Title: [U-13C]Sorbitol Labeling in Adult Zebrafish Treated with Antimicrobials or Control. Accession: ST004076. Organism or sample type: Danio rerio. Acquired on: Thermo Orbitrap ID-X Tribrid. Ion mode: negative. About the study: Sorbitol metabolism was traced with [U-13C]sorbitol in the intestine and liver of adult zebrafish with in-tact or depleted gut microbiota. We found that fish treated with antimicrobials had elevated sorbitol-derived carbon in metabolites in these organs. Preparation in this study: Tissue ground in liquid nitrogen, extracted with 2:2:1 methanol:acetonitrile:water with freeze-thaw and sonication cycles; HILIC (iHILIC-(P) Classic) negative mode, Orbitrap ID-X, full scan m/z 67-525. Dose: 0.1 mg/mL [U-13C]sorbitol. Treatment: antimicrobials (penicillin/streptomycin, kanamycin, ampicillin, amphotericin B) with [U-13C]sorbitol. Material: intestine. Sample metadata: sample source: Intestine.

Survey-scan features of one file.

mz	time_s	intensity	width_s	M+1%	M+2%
349.053	127	1.5e4	9	-	-
518.301	127	1.2e4	5	-	-
530.779	127	1.2e4	6	-	-
381.192	127	1.0e4	4	-	-
235.084	127	9.0e3	7	-	-
531.746	127	7.9e3	2	-	-
128.572	127	7.0e3	9	-	-
145.050	128	1.6e4	3	-	-
240.969	128	1.2e4	21	-	-
329.248	128	8.1e3	4	-	-
262.075	128	3.5e4	15	-	-
238.075	128	1.6e4	15	-	-
498.311	128	1.4e4	2	-	-
167.071	128	1.4e4	3	-	-
80.917	128	1.1e4	4	-	-
252.572	128	1.1e4	7	-	-
156.005	128	9.6e3	11	-	-
436.283	128	7.4e3	3	-	-
764.523	129	1.8e4	9	-	-
272.096	129	1.5e4	14	-	-
171.102	129	3.7e4	11	-	-
614.306	129	1.4e4	9	-	-
105.019	129	1.0e4	3	-	-
341.270	129	9.4e3	4	-	-
324.022	129	1.7e4	9	-	-
193.108	129	1.5e4	9	-	-
75.009	129	9.2e3	8	-	-
762.508	130	6.0e4	10	-	-
151.043	130	5.9e4	7	-	-
270.101	130	3.0e4	7	-	-
159.066	130	2.6e4	7	-	-
199.097	130	1.1e4	6	-	-
170.997	130	1.1e4	8	-	-
87.003	130	9.4e3	5	-	-
244.045	130	7.6e3	8	-	-
88.040	130	7.4e3	7	-	-
116.035	130	7.4e3	7	-	-
736.492	130	1.8e4	7	-	-
169.098	131	9.1e3	5	-	-
294.179	131	2.6e4	11	-	-
396.087	131	1.3e4	8	-	-
137.024	131	1.1e4	5	-	-
531.401	131	1.1e4	2	-	-
531.229	131	1.1e4	2	-	-
298.112	131	7.9e3	3	-	-
267.090	131	6.3e3	3	-	-
201.113	131	5.8e3	4	-	-
514.294	131	3.5e4	5	-	-
389.291	131	2.6e4	27	28	-
284.267	131	2.1e4	5	-	-
543.300	131	1.7e4	9	-	-
121.031	131	1.6e4	4	-	-
742.540	131	1.3e4	6	-	-
162.982	132	4.4e4	25	-	-
763.511	132	3.0e4	12	-	-
532.347	132	1.9e4	2	-	-
121.029	132	1.6e4	5	-	-
83.025	132	1.5e4	6	-	-
201.025	132	1.5e4	4	-	-
158.939	132	1.3e4	7	-	-
169.017	132	8.4e3	7	-	-
161.045	132	6.8e3	4	-	-
352.213	132	9.5e3	7	-	-
132.923	132	6.8e3	7	-	-
120.035	132	5.8e3	3	-	-
283.264	133	8.1e4	26	-	-
339.200	133	3.5e4	16	-	-
96.960	133	1.2e4	4	-	-
205.035	133	1.1e4	3	-	-
531.173	133	9.8e3	3	-	-
376.179	133	7.4e3	2	-	-
172.991	133	4.9e4	12	-	-
117.929	133	3.1e4	9	-	-
89.025	133	1.9e4	2	-	-
146.025	133	1.5e4	3	-	-
121.039	133	1.3e4	28	-	-
118.927	133	8.9e3	6	-	-
559.292	133	8.8e3	3	-	-
351.221	133	7.9e3	3	-	-
306.138	133	7.2e3	6	-	-
151.043	134	5.1e4	4	-	-
417.322	134	3.0e4	9	-	-
714.508	134	2.2e4	7	-	-
121.031	134	2.0e4	3	-	-
115.040	134	1.2e4	7	-	-
295.191	134	1.2e4	8	-	-
183.102	134	1.1e4	5	-	-
298.156	134	7.9e3	5	-	-
127.015	134	5.9e3	3	-	-
738.507	134	9.8e3	4	-	-
199.170	134	9.0e3	8	-	-
286.039	134	1.5e4	2	-	-
396.348	134	1.3e4	3	-	-
528.271	134	6.6e3	3	-	-
136.991	135	1.6e4	2	-	-
528.308	135	1.6e4	5	-	-
549.301	135	1.2e4	7	-	-
242.966	135	8.7e3	6	-	-
357.174	135	6.0e3	2	-	-
269.041	135	8.2e4	6	15	-
129.092	135	1.5e4	2	-	-
139.007	135	7.0e3	4	-	-
157.087	136	4.8e4	4	-	-
173.118	136	1.5e4	6	-	-
252.572	136	6.1e3	2	-	-
336.149	136	4.9e4	4	-	-
761.582	136	2.8e4	2	-	-
621.401	136	2.1e4	2	-	-
242.176	136	2.0e4	2	-	-
397.186	139	1.1e5	3	-	-
202.079	139	2.2e4	15	-	-
554.346	140	9.0e4	4	-	-
436.283	140	4.5e4	2	-	-
396.087	140	2.9e4	4	-	-
177.040	140	1.8e4	2	-	-
305.116	140	1.6e4	4	-	-
143.071	140	4.8e4	4	-	-
239.119	140	2.7e4	2	-	-
205.035	140	2.3e4	2	-	-
145.087	140	2.2e4	2	-	-
464.314	140	2.0e4	3	-	-
187.097	141	1.1e5	4	-	-
173.082	141	2.8e4	3	-	-
462.299	141	9.5e3	2	-	-
549.289	141	2.9e4	5	-	-
117.019	141	6.6e3	5	-	-
496.268	142	1.9e4	5	-	-
248.080	142	1.2e4	2	-	-
273.170	142	6.3e3	8	-	-
171.139	142	6.0e3	3	-	-
185.082	142	6.1e4	5	10	-
613.302	142	2.5e4	5	-	-
411.098	142	9.8e3	5	-	-
220.064	142	8.2e3	3	-	-
151.040	143	6.3e3	4	-	-
199.061	143	6.1e3	4	-	-
145.014	143	6.0e3	3	-	-
169.087	143	5.1e3	3	-	-
179.046	143	4.4e3	14	-	-
145.050	143	2.3e4	6	-	-
159.102	143	1.7e4	6	-	-
192.981	143	1.5e4	5	-	-
330.203	143	1.5e4	11	-	-
125.900	143	1.3e4	5	-	-
143.108	143	1.1e4	16	-	-
116.072	143	9.1e3	7	-	-
388.180	143	8.7e3	4	-	-
268.031	143	4.9e3	6	-	-
98.025	143	4.4e3	8	-	-
535.313	143	4.4e3	4	-	-
229.155	144	1.6e4	9	-	-
256.236	144	1.4e4	11	-	-
341.160	144	9.2e3	4	-	-
241.217	144	4.9e3	9	-	-
119.037	144	5.5e4	7	-	-
335.038	144	3.0e4	4	-	-
206.082	144	8.0e3	6	-	-
293.176	145	2.2e4	16	-	-
356.171	145	1.1e4	11	-	-
339.066	145	7.9e3	2	-	-
463.233	145	7.1e3	6	-	-
441.159	145	5.9e3	3	-	-
280.086	145	5.1e3	5	-	-
127.897	145	4.1e3	3	-	-
146.025	145	1.3e4	11	-	-
279.233	145	9.6e3	12	-	-
112.999	145	9.5e3	3	-	-
297.076	145	9.1e3	12	-	-
614.306	145	8.3e3	7	-	-
272.059	145	6.8e3	5	-	-
128.010	145	4.3e3	4	-	-
130.801	145	3.3e3	4	-	-
514.307	145	8.2e4	7	-	-
173.424	145	1.8e4	7	-	-
248.973	145	1.4e4	15	-	-
130.673	145	1.1e4	6	-	-
232.028	145	7.5e3	3	-	-
128.822	145	4.8e3	7	-	-
109.041	145	4.1e3	3	-	-
128.571	146	1.5e4	7	-	-
88.004	146	7.0e3	5	-	-
314.208	146	6.7e3	8	-	-
99.009	146	6.5e3	4	-	-
210.041	146	5.6e3	3	-	-
352.213	146	4.2e3	5	-	-
418.326	146	4.1e3	11	-	-
225.069	146	3.9e3	6	-	-
158.939	146	3.8e3	3	-	-
281.248	146	1.2e4	9	-	-
132.868	146	9.9e3	15	-	-
127.015	146	6.7e3	6	-	-
519.260	146	5.7e3	7	-	-
220.028	146	5.7e3	4	-	-
203.092	146	5.5e3	6	-	-
396.348	146	4.3e3	12	-	-
325.129	146	4.0e3	3	-	-
128.573	147	1.8e4	6	-	-
242.176	147	6.2e3	8	-	-
199.170	147	6.1e3	7	-	-
185.154	147	3.4e3	5	-	-
184.994	147	3.2e3	4	-	-
247.028	147	1.6e4	4	-	-
116.929	147	9.8e3	4	-	-
364.188	147	6.0e3	8	-	-
147.029	147	5.6e3	11	-	-
316.167	147	3.9e3	6	-	-
265.094	147	3.2e3	3	-	-
172.098	148	1.7e4	6	-	-
171.066	148	1.2e4	12	-	-
389.291	148	1.2e4	14	-	-
417.322	148	1.2e4	14	-	-
133.050	148	3.7e3	5	-	-
201.077	148	3.5e3	6	-	-
128.697	148	3.5e3	4	-	-
120.041	148	3.3e3	3	-	-
85.029	148	6.3e4	8	-	-
157.123	148	5.9e4	138	-	-
245.048	148	1.5e4	6	-	-
179.035	148	7.1e3	3	-	-
191.108	148	4.9e3	4	-	-
224.061	148	4.8e3	1	-	-
482.316	148	3.8e3	4	-	-
386.201	148	3.8e3	6	-	-
444.199	148	3.8e3	4	-	-
254.015	148	3.4e3	5	-	-
162.982	149	2.8e4	30	-	-
193.087	149	1.8e4	7	-	-
596.287	149	1.6e4	7	30	-
102.056	149	4.5e3	11	-	-
126.031	149	3.8e3	4	-	-
124.040	149	3.8e3	6	-	-
253.217	149	3.2e3	9	-	-
283.264	149	3.7e4	17	-	-
515.310	149	1.5e4	5	-	-
99.020	149	4.0e3	4	-	-
217.017	149	3.4e4	5	12	6
407.101	149	1.9e4	6	20	-
300.192	149	5.0e3	6	-	-
142.051	149	4.1e3	4	-	-
205.036	149	3.8e3	5	-	-
97.066	149	3.3e3	3	-	-
408.284	150	6.9e3	7	-	-
126.953	150	5.5e3	6	-	-
515.319	150	5.0e3	4	-	-
169.098	150	4.9e3	13	-	-
189.076	150	3.6e3	4	-	-
109.041	150	3.2e3	5	-	-
300.054	150	9.5e3	6	-	-
227.201	150	5.9e3	12	-	-
158.126	150	5.3e3	13	-	-
176.038	150	4.4e3	7	-	-
162.023	150	3.7e3	7	-	-
514.247	150	3.6e3	4	-	-
114.936	151	1.3e4	12	-	-
161.082	151	9.8e3	9	-	-
251.565	151	4.1e3	6	-	-
253.071	151	4.1e3	6	-	-
407.280	151	2.9e4	7	-	-
180.030	151	1.2e4	7	-	-
159.066	151	1.2e4	8	-	-
127.040	151	6.1e3	6	-	-
161.045	151	5.1e3	14	-	-
357.214	151	4.2e3	8	-	-
467.301	152	2.3e4	7	28	7
248.096	152	1.7e4	11	-	-
125.900	152	1.2e4	15	-	-
299.070	152	6.9e3	7	-	-
380.175	152	4.2e3	9	-	-
127.897	152	3.5e3	12	-	-
255.233	152	7.0e4	18	-	-
270.101	152	1.5e4	17	-	-
235.100	152	4.4e3	8	23	-
101.061	153	5.8e3	2	-	-
83.025	153	5.6e3	3	-	-
225.051	153	1.6e4	5	12	-
157.050	153	7.3e3	11	-	-
311.092	153	4.4e3	8	-	-
143.991	154	3.3e3	7	-	-
384.185	154	1.3e4	7	39	8
506.153	154	5.6e3	8	-	-
252.572	155	2.0e4	8	25	-
233.012	155	1.5e4	4	-	-
159.067	155	3.6e3	3	-	-
96.960	156	6.4e4	2	-	-
308.117	156	7.9e3	7	-	-
204.984	157	2.8e4	7	-	-
141.019	157	1.1e4	7	-	-
79.957	157	4.8e3	3	-	-
125.994	157	4.5e3	6	-	-
155.005	157	3.9e3	6	-	-
205.985	157	1.0e5	2	-	-
264.093	157	3.4e3	13	-	-
286.986	158	4.3e3	8	-	-
178.073	158	2.5e4	8	7	-
106.041	158	4.4e3	3	-	-
112.017	158	3.8e3	5	-	-
286.984	159	6.6e3	8	-	-
205.980	159	5.0e3	6	-	-
410.970	159	4.1e3	6	-	-
193.023	159	4.1e3	6	-	-
530.280	160	9.8e3	9	-	-
134.866	160	5.0e3	18	-	-
79.957	160	4.9e3	7	-	-
432.952	160	4.7e3	6	-	-
192.067	161	5.3e4	6	7	-
465.322	161	1.3e4	12	-	-
215.051	161	6.1e3	7	13	-
103.041	161	4.7e3	6	-	-
122.033	162	5.2e4	6	-	-
270.103	162	4.6e3	2	-	-
117.056	163	8.8e4	13	1	-
390.322	163	6.8e3	19	28	-
289.958	163	6.4e3	12	-	-
466.326	163	3.9e3	9	-	-
178.075	163	3.9e3	5	-	-
132.869	163	3.3e3	5	-	-
311.070	164	8.3e3	7	-	-
94.981	164	3.5e4	5	-	-
99.009	164	1.4e4	3	-	-
116.072	164	3.8e3	3	-	-
71.014	166	2.7e4	5	-	-
101.061	166	4.7e3	5	-	-
112.024	166	4.1e3	7	-	-
141.020	167	1.1e4	5	-	-
112.987	167	5.7e3	12	-	-
190.965	167	5.2e3	5	-	-
155.005	167	3.8e3	12	-	-
151.040	167	3.7e3	8	-	-
201.113	167	3.3e3	8	-	-
246.008	167	8.1e4	5	4	2
156.991	167	2.3e4	10	-	-
99.009	167	2.0e4	2	-	-
190.054	167	1.6e4	8	8	-
293.150	167	5.7e3	6	-	-
151.043	167	4.2e3	7	19	-
186.113	169	1.0e4	7	12	-
147.030	169	3.4e3	8	-	-
101.024	169	1.7e4	10	-	-
133.050	169	5.9e3	8	-	-
215.049	170	1.2e4	22	9	-
116.928	170	1.0e4	48	-	-
261.134	170	8.4e3	8	-	-
131.035	170	8.3e3	19	-	-
118.993	170	6.6e3	10	-	-
99.020	170	3.2e3	5	-	-
114.936	170	1.5e4	11	-	-
125.900	170	1.0e4	24	-	-
316.187	170	4.5e3	18	-	-
151.043	171	4.3e3	4	-	-
156.005	171	3.2e3	8	-	-
145.087	172	5.9e3	14	-	-
376.307	172	2.0e4	15	21	-
341.084	172	9.9e3	9	-	-
96.970	173	5.0e3	8	-	-
121.039	173	4.0e3	36	-	-
126.953	173	3.6e3	6	-	-
176.038	173	1.5e4	11	13	-
158.082	173	3.3e3	8	-	-
286.041	174	3.5e3	38	-	-
73.029	175	5.1e4	8	-	-
117.020	175	3.3e3	6	-	-
146.908	175	9.2e3	6	-	-
101.061	175	8.3e3	53	-	-
498.326	175	8.0e3	12	-	-
267.108	176	1.1e4	10	13	-
155.874	176	4.1e3	7	-	-
148.906	176	3.5e3	7	-	-
159.066	176	8.9e3	49	-	-
419.139	176	5.0e3	10	25	-
127.001	176	3.9e3	38	-	-
156.991	177	2.9e4	53	-	-
99.009	177	1.7e4	8	-	-
260.096	177	5.9e3	9	14	-
166.054	178	3.6e3	50	-	-
248.023	178	4.7e3	8	-	-
88.041	178	3.7e3	6	-	-
280.086	179	1.3e4	13	-	-
248.024	179	4.8e3	4	-	-
116.935	180	4.2e3	6	-	-
113.000	180	3.6e3	12	-	-
83.025	181	8.4e4	7	-	-
143.991	181	6.2e3	54	-	-
156.998	181	5.3e3	20	-	-
300.193	181	6.6e3	17	22	-
338.081	181	3.3e3	8	-	-
114.936	182	1.2e4	16	-	-
142.020	183	1.6e4	60	-	-
133.992	183	7.7e3	6	-	-
147.030	183	4.3e3	6	-	-
281.060	184	4.4e4	7	10	5
234.085	184	3.4e3	7	-	-
343.199	184	3.3e3	12	-	-
357.080	184	3.1e4	7	9	11
145.050	184	1.8e4	10	5	-
99.009	184	1.7e4	5	-	-
236.076	185	1.2e4	10	-	-
357.214	185	5.0e3	8	-	-
215.038	186	3.3e3	8	-	-
319.058	186	3.2e3	12	-	-
297.076	187	1.0e5	9	5	-
